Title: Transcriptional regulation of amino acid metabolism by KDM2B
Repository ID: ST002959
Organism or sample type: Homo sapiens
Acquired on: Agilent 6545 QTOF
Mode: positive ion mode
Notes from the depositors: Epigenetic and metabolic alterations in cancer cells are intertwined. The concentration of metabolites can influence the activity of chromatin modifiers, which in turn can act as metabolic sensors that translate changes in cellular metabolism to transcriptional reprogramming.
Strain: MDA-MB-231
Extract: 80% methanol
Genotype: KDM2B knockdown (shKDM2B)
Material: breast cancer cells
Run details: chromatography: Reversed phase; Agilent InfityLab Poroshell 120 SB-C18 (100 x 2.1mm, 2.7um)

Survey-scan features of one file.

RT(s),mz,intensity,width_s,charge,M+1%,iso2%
926,441.1536,1.4e5,3,-,-,-
926,284.2214,1.4e5,3,-,-,-
928,450.3206,1.5e5,3,-,-,-
928,270.2422,1.5e5,6,-,-,-
928,345.2632,1.4e5,5,-,-,-
928,425.2692,1.4e5,4,2,47,-
929,133.0793,1.0e6,20,-,-,-
929,362.2892,2.8e5,6,1,23,-
929,117.1023,2.7e5,4,-,-,-
929,287.2214,2.3e5,6,-,-,-
929,327.2528,2.1e5,8,-,-,-
929,203.1423,1.9e5,5,-,-,-
930,290.2321,5.3e5,4,-,-,-
930,301.2371,4.5e5,4,-,-,-
930,447.2818,1.8e5,3,2,56,-
930,346.2583,1.8e5,8,-,-,-
930,251.2003,1.4e5,20,-,-,-
930,221.1531,9.1e5,5,1,17,-
930,346.1349,1.7e5,52,-,-,-
930,281.2466,1.6e5,13,-,-,-
930,386.3252,1.5e5,13,-,-,-
931,288.2527,1.3e6,5,1,15,-
931,443.1112,4.6e5,5,1,24,-
931,209.1531,3.4e5,22,-,-,-
931,452.3205,3.1e5,4,1,21,-
931,497.1586,2.2e5,5,-,-,-
932,426.3216,7.0e5,4,-,-,-
932,470.1965,1.9e5,4,-,-,-
932,198.1847,1.8e5,22,-,-,-
932,352.2585,1.4e5,3,-,-,-
932,469.2958,1.4e5,4,2,48,-
932,375.2188,5.4e5,18,1,23,-
932,417.3471,2.1e5,6,1,32,-
932,139.1114,1.4e5,16,-,-,-
933,431.3840,8.8e5,19,1,27,-
933,114.0914,2.4e5,13,-,-,-
933,173.1322,1.5e5,22,-,-,-
934,471.1066,3.8e5,6,1,36,-
934,269.2108,3.5e5,13,1,19,-
934,314.2680,1.8e5,7,-,-,-
